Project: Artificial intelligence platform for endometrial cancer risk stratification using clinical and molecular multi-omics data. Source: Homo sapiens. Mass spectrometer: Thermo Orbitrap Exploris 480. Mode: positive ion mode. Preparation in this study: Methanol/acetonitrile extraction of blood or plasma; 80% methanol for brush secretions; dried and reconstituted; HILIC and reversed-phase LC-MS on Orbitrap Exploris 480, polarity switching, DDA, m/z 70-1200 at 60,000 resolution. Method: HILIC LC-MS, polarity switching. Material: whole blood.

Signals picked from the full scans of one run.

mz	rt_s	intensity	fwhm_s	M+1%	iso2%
803.008	415	2.4e6	3	65	-
721.005	415	2.4e6	3	92	-
1084.961	415	2.2e6	6	-	-
329.007	415	2.2e6	13	-	-
829.507	415	2.2e6	5	113	-
422.039	415	2.2e6	5	-	-
1049.017	415	2.0e6	3	-	-
340.050	415	2.0e6	4	-	-
926.515	415	1.6e6	3	-	-
967.012	415	1.3e6	4	-	-
659.054	415	1.2e6	3	-	-
87.893	415	1.2e6	5	-	-
1173.016	415	1.2e6	3	-	-
396.987	415	3.8e6	5	-	-
985.046	415	3.4e6	5	67	-
568.980	415	3.3e6	5	-	-
773.985	415	2.7e6	4	-	-
844.512	415	2.3e6	3	-	-
560.993	415	2.3e6	5	-	-
756.948	415	2.3e6	8	-	-
938.992	415	2.1e6	4	-	-
1091.013	415	2.0e6	3	-	-
762.508	415	2.0e6	4	-	-
78.781	415	2.0e6	5	-	-
815.490	415	1.9e6	3	-	-
691.983	415	1.8e6	3	-	-
747.503	415	1.8e6	5	-	-
832.030	415	1.5e6	4	-	-
694.020	415	1.5e6	4	-	-
882.992	415	1.5e6	5	-	-
709.526	415	1.4e6	3	-	-
736.515	415	1.2e6	4	-	-
493.012	415	1.1e6	5	-	-
921.956	415	9.6e5	5	-	-
830.959	415	9.6e5	7	-	-
821.039	416	5.9e6	4	53	39
478.990	416	3.1e6	5	27	-
1009.008	416	3.0e6	3	-	-
838.951	416	2.8e6	6	-	-
772.977	416	2.8e6	3	-	-
486.977	416	2.4e6	7	-	-
623.996	416	2.3e6	5	-	-
724.998	416	2.1e6	4	-	-
1067.050	416	2.1e6	3	-	-
676.979	416	2.0e6	5	80	-
642.996	416	1.9e6	5	-	-
353.023	416	1.7e6	3	-	-
247.004	416	1.7e6	18	-	-
928.005	416	1.6e6	4	-	-
791.529	416	1.5e6	3	-	-
818.017	416	1.4e6	5	-	-
807.000	416	1.1e6	3	-	-
889.004	416	9.5e5	3	-	-
651.109	417	4.9e6	4	60	47
779.030	417	4.0e6	3	52	47
375.005	417	3.0e6	5	-	-
855.990	417	2.7e6	5	66	-
758.982	417	2.6e6	7	75	-
885.010	417	2.3e6	3	87	-
608.970	417	2.0e6	4	-	-
592.941	417	1.3e6	6	-	-
777.514	417	1.0e6	3	-	-
920.954	417	3.6e6	7	-	-
898.988	417	3.0e6	5	-	-
1002.956	417	2.4e6	7	-	-
861.031	417	1.9e6	4	-	-
647.958	417	1.6e6	4	-	-
569.982	417	8.8e5	3	-	-
490.963	418	2.4e6	6	-	-
717.980	418	2.3e6	6	-	-
852.965	418	2.0e6	6	-	-
800.988	418	1.9e6	7	-	-
678.932	418	1.6e6	5	-	-
811.963	418	1.6e6	7	-	-
688.959	418	1.6e6	7	-	-
1016.973	418	1.5e6	7	-	-
654.968	418	9.0e5	7	-	-
303.023	419	1.8e6	3	-	-
893.967	419	1.7e6	6	-	-
934.970	419	1.6e6	3	-	-
363.998	419	1.5e6	4	-	-
606.957	419	1.4e6	5	-	-
833.902	419	1.2e6	4	-	-
714.955	419	5.0e6	3	-	-
755.957	419	5.0e6	5	-	-
825.979	419	4.9e6	3	-	-
1054.948	419	4.5e6	4	33	-
796.959	419	4.5e6	4	-	-
660.964	419	4.0e6	15	-	-
837.959	419	3.9e6	3	-	-
661.972	419	3.5e6	5	-	-
767.937	419	3.3e6	6	-	-
325.036	419	3.2e6	19	-	-
907.983	419	2.9e6	3	-	-
694.987	419	2.8e6	5	-	-
849.938	419	2.7e6	6	-	-
800.950	419	2.7e6	4	-	-
785.481	419	2.6e6	3	-	-
943.924	419	2.3e6	3	-	-
960.964	419	2.1e6	3	-	-
786.981	419	2.1e6	4	-	-
756.459	419	2.0e6	3	-	-
1136.952	419	1.8e6	5	-	-
867.484	419	1.8e6	4	-	-
1078.910	419	1.8e6	12	-	-
989.983	419	1.7e6	4	-	-
129.957	419	1.7e6	33	-	-
703.477	419	1.6e6	3	-	-
792.964	419	1.5e6	3	-	-
497.963	419	1.4e6	5	-	-
797.460	419	1.4e6	6	-	-
874.970	419	1.4e6	5	-	-
838.462	419	1.4e6	3	-	-
906.973	419	1.2e6	12	-	-
677.008	419	1.1e6	7	-	-
510.988	419	1.1e6	15	-	-
1013.947	419	9.6e5	4	-	-
96.332	419	8.8e5	5	-	-
280.060	419	8.3e5	14	-	-
524.955	419	8.3e5	6	-	-
940.999	419	7.9e5	5	-	-
685.934	420	3.6e6	4	-	-
579.969	420	3.4e6	7	-	-
547.036	420	3.3e6	9	22	-
878.961	420	3.2e6	3	-	-
996.906	420	3.0e6	13	-	-
632.953	420	2.2e6	6	49	-
826.481	420	2.0e6	5	-	-
776.990	420	2.0e6	4	-	-
931.942	420	1.9e6	6	-	-
779.918	420	1.8e6	11	-	-
526.989	420	1.5e6	3	-	-
824.970	420	1.5e6	7	-	-
715.457	420	1.5e6	5	-	-
824.913	420	1.3e6	13	-	-
861.922	420	1.3e6	9	-	-
458.970	420	1.3e6	4	-	-
1160.912	420	1.3e6	6	-	-
509.948	420	1.2e6	13	-	-
204.968	420	1.2e6	9	-	-
674.994	420	1.2e6	13	-	-
592.990	420	1.1e6	13	-	-
816.926	420	1.0e6	9	-	-
596.928	420	1.0e6	6	-	-
763.944	420	1.0e6	4	-	-
324.023	420	7.9e5	11	-	-
505.024	420	7.0e5	9	-	-
867.925	421	1.4e6	5	-	-
839.000	421	1.2e6	6	-	-
920.906	421	9.9e5	5	-	-
489.042	421	9.7e5	9	-	-
773.940	421	9.4e5	6	-	-
844.907	421	4.7e6	5	16	-
598.897	421	4.5e6	6	-	-
820.948	421	4.2e6	5	-	-
120.966	421	3.1e6	18	-	-
902.950	421	3.1e6	4	28	-
1008.912	421	2.2e6	5	-	-
984.951	421	1.8e6	5	-	-
597.954	421	1.5e6	4	-	-
662.915	421	1.3e6	5	-	-
1032.873	421	1.3e6	4	-	-
522.944	421	1.3e6	4	-	-
814.942	421	1.3e6	5	-	-
691.938	421	1.2e6	5	-	-
650.936	421	1.2e6	5	-	-
634.864	421	1.2e6	4	-	-
785.922	421	1.2e6	5	-	-
882.953	421	1.1e6	12	-	-
609.934	421	1.1e6	5	-	-
974.832	421	1.1e6	5	-	-
809.883	421	1.0e6	5	-	-
727.437	421	1.0e6	6	-	-
1114.875	421	9.7e5	5	-	-
696.874	421	9.6e5	4	-	-
508.906	421	9.2e5	5	-	-
988.917	421	9.0e5	11	-	-
258.078	421	8.3e5	14	-	-
165.920	421	5.7e5	4	-	-
762.905	422	4.8e6	5	-	-
244.954	422	4.8e6	7	-	-
926.910	422	2.9e6	5	28	-
556.886	422	2.6e6	5	-	-
786.864	422	2.6e6	6	-	-
262.898	422	2.1e6	5	-	-
950.871	422	1.9e6	6	-	-
568.932	422	1.7e6	3	-	-
80.948	422	1.6e6	18	-	-
703.919	422	1.5e6	5	-	-
638.954	422	1.2e6	5	-	-
715.898	422	1.2e6	5	-	-
908.925	422	9.0e5	3	-	-
826.855	422	8.9e5	5	-	-
855.944	422	8.6e5	3	-	-
775.924	422	8.4e5	11	-	-
850.883	422	8.1e5	8	-	-
646.939	422	7.5e5	5	-	-
652.999	422	7.3e5	9	-	-
204.913	423	5.2e6	6	-	-
368.919	423	4.2e6	5	-	-
